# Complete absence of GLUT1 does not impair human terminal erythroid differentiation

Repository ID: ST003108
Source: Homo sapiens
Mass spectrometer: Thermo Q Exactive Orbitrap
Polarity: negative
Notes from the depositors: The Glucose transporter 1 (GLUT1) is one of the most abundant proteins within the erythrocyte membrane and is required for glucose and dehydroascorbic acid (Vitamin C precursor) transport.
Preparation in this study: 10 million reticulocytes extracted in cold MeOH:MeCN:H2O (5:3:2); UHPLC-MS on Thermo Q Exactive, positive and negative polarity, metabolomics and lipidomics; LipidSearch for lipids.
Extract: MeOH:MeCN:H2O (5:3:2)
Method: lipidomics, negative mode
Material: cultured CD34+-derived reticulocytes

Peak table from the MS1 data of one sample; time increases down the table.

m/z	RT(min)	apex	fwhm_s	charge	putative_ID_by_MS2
521.3273	2.50	1.8e5	3	1
327.2331	2.51	4.7e5	2	1
638.4043	2.51	1.9e5	2	1
436.2833	2.52	4.6e5	2	1
253.2171	2.52	1.9e6	5	1
566.3830	2.52	6.3e5	3	1
708.4462	2.54	3.2e5	2	1
669.4013	2.55	6.1e5	3	1
732.3969	2.55	4.2e5	3	1
692.4512	2.55	2.9e5	3	1
294.1349	2.55	3.2e5	3	1
241.2169	2.56	5.8e6	3	1
303.2329	2.56	4.0e6	2	1
462.2991	2.56	8.2e5	3	1
727.4430	2.57	1.4e6	3	1
790.4388	2.57	4.5e5	3	1
491.3166	2.57	2.7e5	3	-
279.2328	2.59	8.1e6	3	1
433.3321	2.59	2.2e5	3	1
606.3778	2.59	1.8e5	3	1
561.3797	2.59	1.7e5	3	-
582.3774	2.60	3.8e7	3	1
508.3402	2.60	3.1e6	3	1
653.4060	2.60	2.8e6	4	1
158.9744	2.60	1.2e6	9	-
559.3460	2.60	9.4e5	3	-
577.3568	2.60	9.0e5	3	-
640.3524	2.60	8.2e5	3	1
664.3805	2.60	5.5e5	4	1
585.3519	2.60	5.2e5	4	1
568.3617	2.60	3.3e5	4	1
661.3885	2.60	2.9e5	3	-
341.2696	2.60	2.8e5	5	1
687.4105	2.60	2.4e5	4	1
558.3328	2.60	2.3e5	4	-
530.3249	2.60	2.0e5	5	-
866.5766	2.61	1.5e6	4	1
701.4273	2.61	2.6e5	3	1
437.3272	2.61	2.3e5	4	-
655.4214	2.63	4.8e7	3	1
718.4171	2.63	1.1e7	3	1
739.4539	2.63	2.9e6	3	1
691.3982	2.63	2.5e6	3	1
507.3477	2.63	1.6e6	3	-
815.4043	2.63	8.8e5	3	1
715.4432	2.63	7.1e5	3	1
306.1346	2.63	5.5e5	3	-
677.4029	2.63	3.7e5	3	-
610.3722	2.63	3.1e5	3	-
671.4167	2.63	2.1e5	4	1
159.9746	2.63	1.7e5	38	-
480.3094	2.64	2.3e6	3	1
329.2485	2.64	1.3e6	3	1
267.2329	2.64	1.2e6	4	1
481.3321	2.65	5.3e5	3	1
250.1446	2.66	3.3e5	5	-
768.5035	2.66	2.4e5	4	1
892.5919	2.66	2.1e5	6	1
254.8112	2.67	3.3e5	3	-
846.5504	2.67	1.9e5	7	1
305.2484	2.68	1.6e6	3	1
223.0278	2.68	9.1e5	4	-
254.8059	2.68	9.1e5	3	-
255.6573	2.68	8.9e5	3	-
239.0591	2.68	5.0e5	4	-
255.2325	2.68	4.7e8	3	1
337.2359	2.68	5.8e6	3	1
533.4549	2.68	3.3e6	3	1
511.4728	2.68	2.9e6	3	1
158.9744	2.68	1.9e6	15	-
270.1688	2.68	1.3e6	3	-
389.2907	2.68	9.5e5	3	1
340.2102	2.68	7.8e5	3	1
146.9647	2.68	7.7e5	4	-
585.5091	2.68	6.7e5	3	1
585.5285	2.68	6.6e5	3	1
353.2099	2.68	5.7e5	3	1
256.2219	2.68	5.2e5	3	-
432.1919	2.68	5.0e5	3	1
431.1946	2.68	4.4e5	3	-
244.8969	2.68	3.7e5	20	-
426.3590	2.68	3.2e5	3	-
615.4587	2.68	2.7e5	3	-
355.1581	2.68	2.5e5	3	-
397.2439	2.68	2.4e5	3	1
628.4125	2.68	2.2e5	3	-
549.4288	2.68	2.2e5	3	-
266.9287	2.68	2.2e5	3	-
323.2205	2.68	2.1e5	3	-
361.2473	2.68	2.1e5	3	-
313.0782	2.68	2.0e5	4	-
413.2219	2.68	2.0e5	3	-
566.3826	2.68	2.0e5	3	1
166.0864	2.68	1.8e5	117	-
313.1919	2.68	1.7e5	3	-
568.3985	2.70	4.3e5	3	-
596.3935	2.70	2.2e5	5	1
591.3900	2.70	2.2e5	2	-
198.9036	2.70	2.1e5	19	-
465.3040	2.71	3.5e6	3	1
355.2853	2.71	2.3e5	4	1
736.4774	2.72	2.2e5	4	1
464.3144	2.73	2.0e6	2	1
466.3301	2.73	2.3e5	2	1
281.2485	2.74	1.8e7	3	1
363.2518	2.74	2.7e5	3	1
936.6186	2.75	2.1e5	6	1
331.2643	2.75	2.7e6	2	1
711.4481	2.76	2.4e5	2	1
894.6083	2.77	1.8e6	3	1
479.3743	2.78	5.6e5	3	1
652.4201	2.79	2.4e5	3	1
576.3673	2.80	3.9e5	3	1
269.2486	2.80	5.5e6	3	1
369.3010	2.80	4.3e5	4	1
307.2644	2.81	4.1e5	3	1
242.1760	2.81	3.7e5	2	1	C13H24NO3-
415.3219	2.81	2.0e5	2	1
848.5664	2.82	1.2e6	5	1
874.5822	2.84	4.8e5	6	1
381.2289	2.84	2.4e5	3	1
313.0786	2.84	2.2e5	3	-
367.2643	2.85	2.1e5	3	1
846.5509	2.86	4.1e5	4	1
477.3587	2.86	2.6e5	3	1
395.2440	2.87	2.8e5	3	1
146.9648	2.88	7.1e5	22	-
159.9745	2.88	2.4e5	35	-
158.9744	2.88	2.0e6	23	1
859.5373	2.88	1.1e6	3	1
922.5331	2.88	6.2e5	3	1
190.8585	2.88	1.9e5	19	-
417.3222	2.89	1.7e6	3	1
680.4511	2.89	3.7e5	4	1
333.2799	2.89	3.1e5	3	1
590.3825	2.89	2.4e5	3	-
918.6083	2.89	2.3e5	7	1
283.2640	2.90	1.7e8	3	1
365.2671	2.90	3.0e6	3	1
243.8991	2.90	1.7e6	28	-
567.5357	2.90	1.1e6	2	-
589.5177	2.90	1.1e6	2	1
613.5598	2.90	7.9e5	3	1
201.9272	2.90	7.3e5	3	-
245.8946	2.90	7.1e5	28	1
368.2417	2.90	6.0e5	3	1
641.5727	2.90	5.6e5	3	1
283.7612	2.90	5.1e5	3	-
383.3167	2.90	2.6e5	6	1
217.8776	2.90	2.4e5	19	-
209.9485	2.90	2.1e5	30	1
459.2263	2.90	2.1e5	3	-
351.2513	2.90	2.0e5	3	-
460.2241	2.90	1.9e5	3	1
454.3902	2.90	1.9e5	3	-
282.7643	2.92	3.4e5	2	-
381.2408	2.92	2.6e5	3	-
283.2772	2.93	3.1e5	4	-
824.5090	2.93	1.8e5	4	1
706.4667	2.93	1.7e5	4	1
826.5248	2.94	2.7e5	8	1
862.5819	2.94	1.8e5	9	-
309.2799	2.94	3.8e5	3	1
802.5598	2.95	1.7e5	5	1
876.5974	2.96	2.9e6	5	1	C44H84NO10P [M+CH3COO]-
901.5456	2.96	3.0e5	6	1
187.0967	2.97	8.3e5	3	1	C9H16O4 [M-H]-
931.5942	2.97	2.2e5	4	1
947.5898	2.97	2.0e5	6	1
655.4218	2.97	2.6e6	3	1
994.5903	2.97	1.1e6	3	1
1091.5774	2.97	4.2e5	3	1
165.0398	2.97	4.1e5	3	-
1015.6268	2.97	2.1e5	3	1
149.0084	2.97	2.0e5	3	-
967.5714	2.97	1.8e5	3	1
397.3322	2.99	5.3e5	3	1
390.3126	2.99	3.5e5	22	-
571.4370	2.99	3.2e5	3	1
694.4669	2.99	2.9e5	3	1
832.5714	3.00	1.6e6	5	1
297.2799	3.00	5.7e5	4	1
874.5821	3.00	4.7e5	5	-
817.5036	3.02	3.2e5	3	1
705.5194	3.02	2.8e5	2	1
830.5561	3.02	6.6e5	6	1
929.5796	3.02	3.1e5	2	1
992.5751	3.02	2.0e5	2	1
793.5032	3.03	3.0e5	4	1
854.4984	3.03	1.9e5	3	1
858.5865	3.04	3.0e5	11	1
830.4984	3.05	9.6e5	3	1	C46H74NO10P [M-H]-
708.4826	3.05	9.5e5	2	1	PC 26:0, C34H68NO8P [M+CH3COO]-
987.6209	3.05	5.3e5	3	1
731.5351	3.05	3.3e5	3	1
571.4371	3.05	3.2e5	3	1
867.5187	3.06	3.0e5	3	1
411.3480	3.07	2.5e5	5	1
819.5189	3.08	9.7e5	4	1
843.5187	3.08	6.8e5	4	1
